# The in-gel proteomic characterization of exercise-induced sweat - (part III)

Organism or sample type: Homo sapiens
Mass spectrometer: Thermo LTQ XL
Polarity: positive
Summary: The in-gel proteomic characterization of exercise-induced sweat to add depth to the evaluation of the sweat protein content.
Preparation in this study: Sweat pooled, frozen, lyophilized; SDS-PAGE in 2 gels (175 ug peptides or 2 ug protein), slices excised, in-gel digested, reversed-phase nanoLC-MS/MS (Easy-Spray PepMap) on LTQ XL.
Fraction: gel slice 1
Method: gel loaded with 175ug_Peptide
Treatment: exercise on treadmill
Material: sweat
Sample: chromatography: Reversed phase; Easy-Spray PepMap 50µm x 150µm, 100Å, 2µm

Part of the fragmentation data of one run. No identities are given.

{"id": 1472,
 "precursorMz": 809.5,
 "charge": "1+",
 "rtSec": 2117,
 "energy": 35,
 "ms2": {"369.3": 34, "441.4": 15, "567.4": 10, "580.5": 16, "595.4": 42, "693.4": 13, "694.4": 20, "696.5": 11, "710.5": 27, "711.6": 35, "737.5": 100, "764.6": 11, "772.7": 11, "781.5": 30, "790.0": 14, "790.8": 36, "791.5": 55, "792.5": 30}}

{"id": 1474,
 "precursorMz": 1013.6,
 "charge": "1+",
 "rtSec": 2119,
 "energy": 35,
 "ms2": {"610.3": 10, "623.2": 8, "641.3": 8, "665.2": 7, "694.3": 10, "697.3": 8, "712.4": 24, "726.4": 12, "736.3": 12, "754.3": 12, "780.3": 8, "790.4": 6, "807.5": 39, "825.4": 100, "864.5": 16, "882.6": 35, "994.8": 7, "995.6": 33}}

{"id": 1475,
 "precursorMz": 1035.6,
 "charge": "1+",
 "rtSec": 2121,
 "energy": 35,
 "ms2": {"635.4": 3, "681.3": 3, "706.6": 2, "752.5": 3, "819.6": 6, "823.5": 2, "847.4": 2, "876.6": 3, "887.6": 2, "904.5": 10, "922.5": 100, "987.6": 2, "999.2": 2, "1000.6": 9, "1005.6": 5, "1016.9": 6, "1017.6": 24, "1018.6": 6}}

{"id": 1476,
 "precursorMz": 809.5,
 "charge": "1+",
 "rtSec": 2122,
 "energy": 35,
 "ms2": {"369.3": 32, "441.3": 19, "580.5": 20, "595.4": 39, "693.5": 14, "694.6": 25, "706.4": 10, "710.5": 20, "711.5": 31, "737.4": 100, "764.3": 11, "765.3": 13, "773.3": 14, "781.5": 25, "788.9": 11, "790.6": 45, "791.4": 78, "792.4": 34}}

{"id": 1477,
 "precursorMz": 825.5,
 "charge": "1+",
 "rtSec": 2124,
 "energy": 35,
 "ms2": {"468.1": 8, "539.3": 10, "610.4": 18, "665.4": 8, "679.2": 17, "697.4": 19, "710.6": 11, "711.6": 11, "712.5": 10, "726.3": 11, "736.4": 15, "780.2": 14, "789.3": 13, "790.5": 9, "797.5": 7, "806.6": 35, "807.5": 100, "808.5": 18}}

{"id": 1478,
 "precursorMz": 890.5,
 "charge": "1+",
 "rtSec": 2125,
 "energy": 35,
 "ms2": {"447.3": 18, "633.5": 17, "690.5": 45, "759.4": 8, "776.1": 8, "777.5": 30, "778.5": 7, "828.6": 8, "845.5": 8, "846.4": 13, "853.8": 7, "854.5": 12, "855.5": 20, "859.6": 8, "869.6": 8, "871.6": 30, "872.5": 100, "873.5": 53}}

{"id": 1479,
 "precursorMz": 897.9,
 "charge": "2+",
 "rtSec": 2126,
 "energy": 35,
 "ms2": {"447.3": 18, "633.4": 13, "690.4": 34, "774.2": 9, "777.4": 100, "867.1": 10, "869.3": 12, "876.0": 8, "879.2": 27, "880.2": 47, "1000.4": 32, "1003.6": 12, "1018.4": 17, "1087.4": 10, "1105.4": 8, "1330.5": 12, "1348.4": 8, "1567.7": 8}}

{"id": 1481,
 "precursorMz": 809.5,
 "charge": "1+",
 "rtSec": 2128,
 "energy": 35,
 "ms2": {"369.4": 42, "441.2": 22, "580.3": 19, "595.4": 47, "693.6": 9, "694.7": 34, "710.5": 28, "711.7": 32, "737.5": 100, "764.5": 14, "765.5": 12, "772.7": 12, "774.4": 13, "781.6": 24, "789.7": 14, "790.4": 27, "791.3": 94, "792.5": 33}}

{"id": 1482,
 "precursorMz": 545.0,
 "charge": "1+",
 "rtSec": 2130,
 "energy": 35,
 "ms2": {"184.0": 4, "356.0": 71, "384.0": 100, "385.1": 3, "386.0": 3, "416.3": 3, "431.1": 3, "451.0": 3, "500.4": 3, "501.1": 4, "508.9": 5, "516.2": 6, "525.1": 3, "526.8": 43, "528.1": 6, "535.5": 3, "536.3": 3, "544.7": 3}}

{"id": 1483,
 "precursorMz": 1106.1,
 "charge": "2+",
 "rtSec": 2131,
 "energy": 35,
 "ms2": {"664.4": 20, "779.3": 30, "878.5": 36, "956.8": 37, "991.6": 27, "1070.4": 21, "1087.5": 41, "1088.6": 100, "1089.6": 37, "1091.6": 59, "1092.6": 20, "1220.7": 39, "1333.7": 47, "1334.8": 20, "1432.8": 32, "1547.7": 45, "1548.8": 31, "1808.8": 20}}

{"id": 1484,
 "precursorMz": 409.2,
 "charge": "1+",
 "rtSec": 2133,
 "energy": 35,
 "ms2": {"178.1": 100, "206.0": 40, "221.0": 14, "235.2": 10, "239.0": 8, "263.0": 58, "296.2": 8, "324.1": 7, "363.2": 6, "364.2": 6, "365.2": 21, "366.1": 7, "380.0": 8, "381.1": 13, "389.1": 6, "390.3": 21, "391.1": 88, "392.2": 95}}

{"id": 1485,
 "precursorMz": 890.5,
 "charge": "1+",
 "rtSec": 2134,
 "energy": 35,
 "ms2": {"690.4": 16, "777.5": 14, "826.3": 9, "827.1": 8, "835.0": 13, "836.0": 12, "844.5": 12, "851.9": 9, "854.2": 17, "855.4": 8, "862.3": 12, "863.2": 11, "870.8": 28, "871.6": 81, "872.6": 100, "873.6": 24, "879.5": 12, "880.4": 14}}

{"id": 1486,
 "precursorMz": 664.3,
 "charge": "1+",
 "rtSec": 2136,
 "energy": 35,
 "ms2": {"257.2": 9, "375.2": 13, "403.3": 24, "404.2": 20, "446.3": 14, "472.2": 10, "500.2": 13, "517.3": 16, "518.3": 10, "551.3": 26, "619.5": 19, "628.5": 11, "629.4": 22, "635.8": 8, "636.5": 33, "645.4": 24, "646.3": 90, "647.3": 100}}

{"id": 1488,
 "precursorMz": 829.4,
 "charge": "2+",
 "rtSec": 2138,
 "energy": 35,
 "ms2": {"310.2": 19, "496.3": 29, "515.2": 17, "609.4": 22, "628.2": 29, "737.4": 36, "774.4": 15, "775.2": 29, "811.3": 36, "812.1": 49, "820.5": 100, "866.4": 61, "1013.5": 85, "1126.6": 33, "1145.5": 37, "1255.7": 20, "1330.6": 39, "1415.6": 20}}

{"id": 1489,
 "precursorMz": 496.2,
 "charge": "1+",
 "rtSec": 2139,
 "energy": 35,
 "ms2": {"147.1": 3, "247.2": 5, "275.2": 2, "292.1": 14, "293.1": 3, "310.2": 100, "417.2": 5, "460.3": 3, "461.3": 5, "477.2": 3, "478.0": 7, "478.7": 6}}

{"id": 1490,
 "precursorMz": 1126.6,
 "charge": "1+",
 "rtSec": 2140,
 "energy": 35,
 "ms2": {"496.2": 33, "574.1": 12, "609.4": 27, "631.5": 10, "687.3": 12, "719.5": 20, "720.5": 30, "737.4": 19, "799.4": 27, "817.4": 23, "848.4": 11, "866.5": 26, "962.5": 26, "980.5": 29, "1091.6": 11, "1107.5": 30, "1108.5": 100, "1109.7": 29}}

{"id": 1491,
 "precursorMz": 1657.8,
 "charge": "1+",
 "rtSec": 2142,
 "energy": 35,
 "ms2": {"628.1": 4, "737.3": 3, "775.1": 3, "1126.8": 3, "1128.0": 2, "1145.3": 3, "1415.5": 3, "1511.5": 4, "1529.4": 2, "1592.8": 2, "1598.7": 4, "1604.3": 3, "1621.5": 6, "1622.7": 4, "1623.7": 5, "1630.1": 2, "1639.8": 59, "1640.8": 100}}

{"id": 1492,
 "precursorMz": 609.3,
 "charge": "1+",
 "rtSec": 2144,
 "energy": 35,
 "ms2": {"247.1": 9, "292.1": 20, "293.1": 27, "300.1": 28, "310.1": 84, "350.3": 14, "417.3": 7, "421.3": 20, "435.1": 27, "463.1": 35, "496.2": 16, "564.5": 8, "573.4": 12, "574.4": 10, "589.0": 9, "591.1": 100, "592.3": 13, "600.1": 7}}

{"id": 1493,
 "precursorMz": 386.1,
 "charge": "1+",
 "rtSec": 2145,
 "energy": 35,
 "ms2": {"133.0": 11, "162.0": 10, "179.0": 100, "208.1": 83, "225.0": 28, "226.1": 23, "243.0": 43, "276.2": 14, "294.2": 25, "295.2": 39, "341.1": 21, "342.1": 12, "349.3": 11, "357.1": 50, "358.1": 52, "367.2": 55, "368.2": 88, "369.1": 43}}

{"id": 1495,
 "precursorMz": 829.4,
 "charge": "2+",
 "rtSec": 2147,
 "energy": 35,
 "ms2": {"310.2": 14, "496.2": 25, "609.3": 19, "628.3": 28, "737.4": 28, "774.5": 14, "775.3": 28, "810.6": 27, "811.3": 47, "812.1": 42, "820.4": 100, "866.4": 54, "1013.5": 67, "1126.5": 34, "1145.5": 32, "1255.6": 18, "1330.6": 34, "1415.6": 15}}

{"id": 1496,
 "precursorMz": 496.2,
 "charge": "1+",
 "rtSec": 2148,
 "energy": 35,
 "ms2": {"247.2": 4, "275.3": 3, "292.0": 12, "293.2": 2, "310.2": 100, "349.1": 4, "417.2": 4, "421.3": 2, "439.1": 3, "451.2": 2, "452.1": 2, "452.9": 3, "460.2": 4, "461.1": 5, "468.3": 4, "477.4": 9, "478.2": 23, "479.2": 6}}

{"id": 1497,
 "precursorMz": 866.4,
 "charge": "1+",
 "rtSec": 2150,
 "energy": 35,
 "ms2": {"310.2": 5, "353.2": 4, "496.4": 5, "539.3": 4, "609.5": 10, "720.4": 7, "737.6": 4, "751.9": 4, "793.7": 4, "830.6": 4, "831.4": 5, "837.5": 5, "838.6": 4, "845.0": 4, "847.1": 9, "847.9": 40, "848.6": 100, "849.5": 7}}

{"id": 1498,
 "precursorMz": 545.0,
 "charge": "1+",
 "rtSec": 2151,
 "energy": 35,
 "ms2": {"184.1": 5, "356.0": 71, "357.1": 2, "384.0": 100, "385.1": 3, "386.1": 3, "483.4": 3, "500.4": 4, "501.2": 4, "502.0": 3, "509.1": 7, "516.3": 3, "517.3": 3, "525.2": 3, "526.3": 27, "527.2": 28, "528.2": 7, "536.1": 4}}

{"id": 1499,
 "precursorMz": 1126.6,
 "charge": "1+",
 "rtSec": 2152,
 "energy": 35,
 "ms2": {"496.4": 23, "609.4": 21, "719.5": 11, "720.4": 26, "737.5": 16, "799.5": 12, "817.5": 31, "866.4": 25, "962.4": 23, "980.5": 20, "1033.6": 11, "1061.7": 23, "1089.7": 13, "1090.7": 14, "1098.6": 12, "1107.6": 72, "1108.6": 100, "1109.7": 34}}

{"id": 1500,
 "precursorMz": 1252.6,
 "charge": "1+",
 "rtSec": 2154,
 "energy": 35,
 "ms2": {"1059.7": 9, "1077.5": 16, "1095.5": 7, "1119.6": 7, "1124.6": 9, "1136.0": 21, "1136.7": 74, "1137.7": 21, "1160.2": 6, "1160.8": 9, "1191.5": 8, "1207.6": 12, "1208.6": 7, "1216.4": 7, "1217.7": 15, "1233.8": 61, "1234.7": 100, "1235.7": 29}}

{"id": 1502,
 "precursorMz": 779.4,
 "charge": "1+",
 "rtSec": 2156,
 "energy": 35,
 "ms2": {"437.2": 12, "480.2": 26, "534.2": 15, "551.2": 35, "619.4": 9, "646.5": 7, "647.4": 13, "664.4": 41, "665.9": 9, "666.5": 34, "733.2": 7, "734.4": 18, "743.5": 14, "744.4": 22, "751.4": 39, "760.6": 31, "761.4": 83, "762.4": 100}}

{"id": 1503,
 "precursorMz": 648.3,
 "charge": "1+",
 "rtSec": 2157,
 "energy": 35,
 "ms2": {"415.3": 9, "432.3": 100, "456.3": 10, "474.3": 21, "534.2": 7, "588.4": 7, "603.4": 7, "604.4": 6, "612.3": 6, "613.4": 14, "614.3": 9, "618.3": 13, "619.3": 6, "620.3": 9, "629.4": 16, "630.3": 52, "631.4": 73, "638.5": 7}}

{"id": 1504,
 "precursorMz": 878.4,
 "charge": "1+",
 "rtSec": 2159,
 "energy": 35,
 "ms2": {"551.3": 8, "664.4": 8, "692.5": 7, "761.4": 11, "765.4": 34, "779.3": 9, "815.3": 6, "832.5": 6, "833.5": 14, "842.3": 7, "843.4": 16, "850.4": 44, "851.6": 6, "856.8": 6, "857.6": 6, "859.4": 26, "860.4": 100, "861.4": 82}}

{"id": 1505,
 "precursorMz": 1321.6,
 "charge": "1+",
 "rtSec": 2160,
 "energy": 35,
 "ms2": {"914.5": 2, "961.6": 3, "1044.8": 4, "1091.5": 2, "1117.7": 5, "1118.7": 6, "1129.5": 4, "1135.7": 100, "1147.5": 9, "1230.7": 6, "1261.2": 3, "1261.9": 3, "1277.7": 6, "1286.7": 4, "1287.7": 3, "1302.6": 7, "1303.7": 22, "1304.7": 10}}

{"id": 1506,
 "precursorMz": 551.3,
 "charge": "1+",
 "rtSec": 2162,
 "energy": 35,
 "ms2": {"249.0": 4, "252.2": 21, "324.2": 4, "347.2": 8, "363.2": 7, "365.3": 5, "381.4": 5, "437.4": 13, "438.3": 11, "480.3": 4, "506.2": 15, "507.2": 6, "515.2": 6, "516.2": 14, "522.6": 6, "523.3": 26, "533.1": 67, "534.3": 100}}

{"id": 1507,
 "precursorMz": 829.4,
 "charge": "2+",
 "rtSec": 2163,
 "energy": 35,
 "ms2": {"310.1": 21, "609.3": 24, "628.4": 31, "737.5": 44, "775.3": 29, "792.9": 23, "810.6": 45, "811.3": 94, "812.1": 90, "820.4": 100, "866.5": 78, "904.2": 20, "1013.5": 80, "1126.6": 34, "1145.4": 35, "1255.7": 21, "1330.5": 37, "1331.4": 20}}

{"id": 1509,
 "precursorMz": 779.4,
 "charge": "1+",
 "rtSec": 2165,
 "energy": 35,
 "ms2": {"437.3": 9, "480.3": 24, "534.3": 12, "551.3": 33, "619.2": 8, "631.3": 8, "647.3": 11, "648.3": 9, "664.4": 38, "665.8": 14, "666.5": 38, "734.4": 17, "743.6": 12, "744.4": 17, "751.3": 39, "760.6": 30, "761.4": 90, "762.4": 100}}

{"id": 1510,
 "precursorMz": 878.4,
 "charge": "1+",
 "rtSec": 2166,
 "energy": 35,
 "ms2": {"551.2": 8, "664.3": 7, "749.4": 7, "761.3": 14, "764.2": 8, "765.4": 35, "779.4": 10, "824.0": 7, "832.7": 10, "833.5": 15, "842.3": 12, "843.3": 14, "850.2": 29, "850.8": 21, "858.9": 8, "859.8": 48, "860.5": 100, "861.5": 77}}

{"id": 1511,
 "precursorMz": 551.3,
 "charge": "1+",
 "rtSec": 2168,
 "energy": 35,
 "ms2": {"252.1": 21, "324.2": 7, "347.2": 9, "363.3": 6, "365.2": 5, "437.3": 9, "438.1": 11, "505.2": 4, "506.3": 15, "507.2": 4, "515.0": 9, "516.2": 17, "522.5": 7, "523.3": 27, "531.0": 4, "532.3": 11, "533.2": 70, "534.2": 100}}

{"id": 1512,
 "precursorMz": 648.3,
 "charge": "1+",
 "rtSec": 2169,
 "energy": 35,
 "ms2": {"415.3": 9, "432.2": 80, "456.4": 7, "474.2": 17, "534.3": 14, "535.3": 7, "588.3": 8, "601.8": 8, "604.0": 7, "612.2": 14, "613.3": 9, "614.3": 10, "618.3": 16, "619.3": 9, "620.3": 17, "630.0": 100, "631.4": 67, "639.0": 11}}

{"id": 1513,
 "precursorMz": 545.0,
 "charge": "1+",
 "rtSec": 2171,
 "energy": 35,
 "ms2": {"184.1": 5, "356.0": 65, "383.9": 100, "385.0": 4, "386.1": 3, "430.9": 4, "451.0": 4, "499.1": 4, "500.3": 3, "501.1": 8, "509.0": 6, "516.3": 5, "517.3": 3, "524.9": 6, "526.2": 21, "527.2": 40, "528.3": 7, "544.8": 4}}

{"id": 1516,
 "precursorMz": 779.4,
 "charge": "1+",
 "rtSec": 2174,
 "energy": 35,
 "ms2": {"437.2": 12, "480.3": 26, "534.2": 15, "551.3": 32, "646.3": 8, "647.3": 13, "648.4": 8, "664.4": 40, "665.7": 8, "666.4": 39, "734.4": 18, "742.7": 9, "743.8": 12, "744.5": 18, "751.4": 42, "760.7": 39, "761.4": 72, "762.3": 100}}

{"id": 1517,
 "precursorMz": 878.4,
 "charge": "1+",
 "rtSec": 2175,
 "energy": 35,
 "ms2": {"551.3": 9, "664.4": 7, "666.3": 6, "761.4": 13, "763.5": 8, "764.8": 12, "765.5": 25, "779.4": 8, "814.6": 6, "823.8": 6, "832.3": 8, "833.4": 17, "842.4": 12, "843.5": 13, "850.4": 42, "859.5": 18, "860.3": 100, "861.3": 83}}

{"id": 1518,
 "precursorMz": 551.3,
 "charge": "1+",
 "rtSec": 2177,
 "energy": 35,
 "ms2": {"252.1": 19, "347.3": 8, "363.3": 7, "365.2": 6, "381.0": 6, "436.6": 6, "437.4": 9, "438.3": 12, "505.1": 5, "506.3": 15, "507.2": 7, "515.3": 6, "516.2": 16, "522.6": 6, "523.3": 31, "532.3": 14, "533.2": 68, "534.2": 100}}

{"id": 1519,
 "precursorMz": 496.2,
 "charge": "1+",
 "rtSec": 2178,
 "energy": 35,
 "ms2": {"147.1": 3, "247.1": 6, "292.1": 13, "305.2": 3, "310.2": 100, "349.1": 4, "403.0": 3, "417.3": 4, "439.1": 4, "450.0": 3, "451.9": 5, "452.9": 4, "460.1": 8, "461.2": 7, "468.2": 8, "475.8": 4, "477.2": 9, "478.4": 48}}

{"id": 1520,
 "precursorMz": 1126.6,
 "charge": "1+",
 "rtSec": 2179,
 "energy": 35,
 "ms2": {"496.3": 16, "609.4": 43, "702.0": 17, "720.5": 27, "737.4": 19, "799.5": 17, "817.1": 27, "866.7": 23, "962.5": 31, "980.4": 40, "1090.2": 26, "1091.4": 23, "1099.4": 21, "1104.3": 23, "1107.2": 27, "1108.0": 75, "1108.6": 100, "1109.5": 26}}

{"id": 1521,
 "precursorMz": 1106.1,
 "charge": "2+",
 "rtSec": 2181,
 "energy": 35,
 "ms2": {"664.4": 21, "779.1": 15, "878.5": 37, "991.6": 33, "992.5": 19, "1071.4": 15, "1087.7": 61, "1088.6": 100, "1089.4": 31, "1091.5": 39, "1092.5": 29, "1220.5": 25, "1333.5": 27, "1334.5": 21, "1432.6": 19, "1547.9": 25, "1548.7": 38, "1774.8": 15}}

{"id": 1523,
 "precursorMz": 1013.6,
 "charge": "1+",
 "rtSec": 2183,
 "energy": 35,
 "ms2": {"496.3": 12, "609.4": 14, "694.3": 11, "704.5": 14, "712.3": 20, "720.4": 25, "726.2": 14, "736.3": 12, "737.4": 14, "754.4": 15, "807.4": 32, "825.3": 100, "864.4": 18, "867.5": 12, "882.5": 41, "994.8": 31, "995.6": 63, "996.5": 12}}

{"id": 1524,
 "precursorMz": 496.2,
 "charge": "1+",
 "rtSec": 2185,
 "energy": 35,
 "ms2": {"247.1": 5, "253.2": 3, "292.2": 14, "310.2": 100, "349.1": 5, "417.2": 7, "439.1": 5, "450.5": 3, "452.0": 6, "453.1": 6, "460.2": 7, "461.3": 8, "468.2": 6, "477.0": 10, "478.0": 41, "479.0": 16, "482.0": 3, "486.7": 4}}

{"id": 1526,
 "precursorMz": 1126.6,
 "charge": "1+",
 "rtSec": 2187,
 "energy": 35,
 "ms2": {"496.3": 22, "609.3": 13, "720.5": 15, "799.4": 14, "817.3": 18, "866.5": 20, "962.6": 17, "980.7": 15, "1034.0": 10, "1052.8": 13, "1089.9": 14, "1090.8": 14, "1091.8": 13, "1098.6": 14, "1105.4": 11, "1107.6": 82, "1108.6": 100, "1109.6": 39}}

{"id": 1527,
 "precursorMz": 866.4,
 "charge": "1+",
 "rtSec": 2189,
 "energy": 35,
 "ms2": {"496.2": 4, "609.3": 8, "720.4": 5, "737.3": 7, "751.7": 5, "811.7": 4, "821.7": 4, "829.8": 8, "830.7": 4, "831.5": 4, "837.4": 4, "838.4": 4, "839.6": 7, "845.2": 6, "846.3": 4, "847.4": 20, "848.4": 100, "849.6": 3}}

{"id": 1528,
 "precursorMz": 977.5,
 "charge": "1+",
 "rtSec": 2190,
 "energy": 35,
 "ms2": {"701.1": 8, "750.5": 6, "814.1": 6, "819.0": 6, "854.9": 7, "862.7": 19, "913.4": 100, "922.7": 6, "932.5": 10, "941.1": 12, "947.1": 7, "949.4": 7, "954.8": 9, "955.9": 11, "958.7": 51, "959.6": 28, "960.5": 22, "961.9": 8}}

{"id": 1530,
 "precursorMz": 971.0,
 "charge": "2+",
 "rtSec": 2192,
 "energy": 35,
 "ms2": {"779.5": 15, "821.5": 18, "839.9": 48, "848.4": 68, "878.5": 70, "882.4": 15, "891.0": 16, "896.2": 69, "904.8": 100, "950.4": 25, "952.5": 16, "953.7": 35, "991.6": 34, "1063.5": 42, "1120.6": 67, "1291.6": 20, "1420.8": 20, "1548.7": 29}}

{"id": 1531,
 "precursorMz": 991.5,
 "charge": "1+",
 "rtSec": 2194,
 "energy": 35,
 "ms2": {"664.3": 8, "761.5": 9, "763.4": 8, "777.5": 9, "805.6": 8, "860.5": 14, "861.5": 9, "876.6": 12, "878.4": 79, "892.5": 19, "927.5": 17, "946.6": 20, "955.2": 9, "956.4": 13, "963.5": 55, "972.9": 34, "973.7": 100, "974.6": 77}}

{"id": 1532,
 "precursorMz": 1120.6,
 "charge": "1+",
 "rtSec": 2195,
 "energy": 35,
 "ms2": {"775.3": 8, "779.6": 9, "860.6": 13, "878.5": 21, "890.4": 9, "973.5": 12, "989.6": 14, "991.5": 18, "1007.4": 92, "1021.6": 20, "1075.6": 16, "1076.6": 9, "1084.6": 11, "1085.5": 18, "1092.5": 60, "1101.9": 27, "1102.6": 100, "1103.6": 94}}

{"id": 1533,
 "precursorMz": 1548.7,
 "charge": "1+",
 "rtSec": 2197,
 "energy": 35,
 "ms2": {"878.4": 9, "991.5": 9, "1120.6": 16, "1402.7": 7, "1417.6": 7, "1418.8": 6, "1420.7": 6, "1435.2": 11, "1435.8": 10, "1449.5": 9, "1502.9": 7, "1512.8": 9, "1513.7": 21, "1514.8": 12, "1520.7": 24, "1530.2": 13, "1530.8": 48, "1531.7": 100}}

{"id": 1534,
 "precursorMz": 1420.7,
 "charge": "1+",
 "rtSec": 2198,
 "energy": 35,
 "ms2": {"878.6": 13, "1120.6": 14, "1178.5": 6, "1289.5": 7, "1290.6": 9, "1291.6": 7, "1307.6": 22, "1321.5": 13, "1375.3": 10, "1376.5": 8, "1383.6": 8, "1384.6": 8, "1385.8": 21, "1392.2": 9, "1392.8": 27, "1401.8": 18, "1402.7": 72, "1403.7": 100}}

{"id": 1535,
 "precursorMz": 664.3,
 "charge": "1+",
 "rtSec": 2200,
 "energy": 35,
 "ms2": {"365.3": 8, "478.2": 6, "517.4": 9, "533.3": 7, "535.4": 6, "551.2": 34, "618.2": 6, "619.3": 25, "620.2": 6, "621.0": 8, "628.2": 13, "629.2": 21, "635.7": 8, "636.4": 40, "645.8": 37, "646.6": 100, "647.4": 81, "654.7": 7}}

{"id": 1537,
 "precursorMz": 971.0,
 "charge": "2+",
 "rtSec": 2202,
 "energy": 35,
 "ms2": {"779.4": 23, "821.4": 22, "839.7": 62, "848.4": 81, "878.7": 50, "882.5": 20, "891.0": 24, "896.3": 90, "905.0": 100, "950.3": 29, "952.4": 37, "953.3": 38, "954.0": 25, "991.5": 29, "1063.5": 51, "1120.7": 71, "1420.6": 22, "1548.7": 26}}

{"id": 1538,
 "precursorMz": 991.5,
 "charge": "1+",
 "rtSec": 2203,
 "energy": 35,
 "ms2": {"777.3": 8, "805.5": 11, "860.3": 23, "861.4": 11, "862.6": 8, "876.5": 15, "878.4": 64, "892.4": 16, "925.3": 8, "946.6": 13, "947.5": 8, "955.3": 10, "956.6": 13, "963.5": 57, "968.9": 12, "972.9": 34, "973.6": 100, "974.5": 75}}

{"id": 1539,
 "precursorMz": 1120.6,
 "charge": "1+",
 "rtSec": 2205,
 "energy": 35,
 "ms2": {"860.5": 13, "878.3": 17, "892.2": 11, "979.2": 8, "983.5": 8, "989.3": 20, "991.5": 18, "1005.6": 11, "1007.5": 58, "1021.5": 14, "1075.5": 15, "1076.5": 9, "1084.6": 10, "1085.6": 17, "1092.6": 37, "1101.9": 44, "1102.7": 100, "1103.7": 59}}

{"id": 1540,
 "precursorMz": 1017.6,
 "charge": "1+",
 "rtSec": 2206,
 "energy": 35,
 "ms2": {"458.2": 13, "518.3": 19, "586.4": 24, "614.0": 12, "685.5": 11, "699.4": 12, "727.5": 15, "828.4": 23, "923.3": 14, "972.7": 15, "981.6": 13, "982.6": 30, "985.8": 14, "994.5": 11, "995.5": 23, "998.6": 60, "999.5": 85, "1000.5": 100}}

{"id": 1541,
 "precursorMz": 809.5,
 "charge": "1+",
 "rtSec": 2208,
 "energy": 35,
 "ms2": {"369.4": 39, "441.2": 13, "580.2": 15, "595.4": 28, "693.7": 17, "694.7": 23, "710.4": 27, "711.5": 30, "737.5": 88, "750.2": 14, "764.8": 16, "765.8": 17, "772.8": 27, "781.4": 28, "790.8": 100, "791.5": 61, "792.5": 32, "796.9": 17}}

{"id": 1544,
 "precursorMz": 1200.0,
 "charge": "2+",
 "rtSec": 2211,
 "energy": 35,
 "ms2": {"721.4": 59, "925.4": 34, "982.4": 29, "1039.6": 55, "1040.9": 49, "1126.6": 61, "1127.7": 37, "1181.9": 95, "1182.7": 75, "1273.5": 28, "1330.6": 46, "1417.7": 30, "1474.6": 36, "1531.8": 56, "1588.7": 100, "1589.7": 47, "1735.7": 38, "1822.7": 27}}

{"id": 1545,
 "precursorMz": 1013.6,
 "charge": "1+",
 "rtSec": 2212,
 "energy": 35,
 "ms2": {"496.3": 22, "609.4": 19, "610.5": 14, "704.4": 15, "712.5": 28, "720.4": 22, "726.4": 15, "737.4": 18, "754.3": 15, "807.4": 44, "825.4": 100, "864.4": 21, "867.4": 13, "882.5": 30, "977.3": 16, "994.9": 45, "995.6": 80, "996.5": 16}}
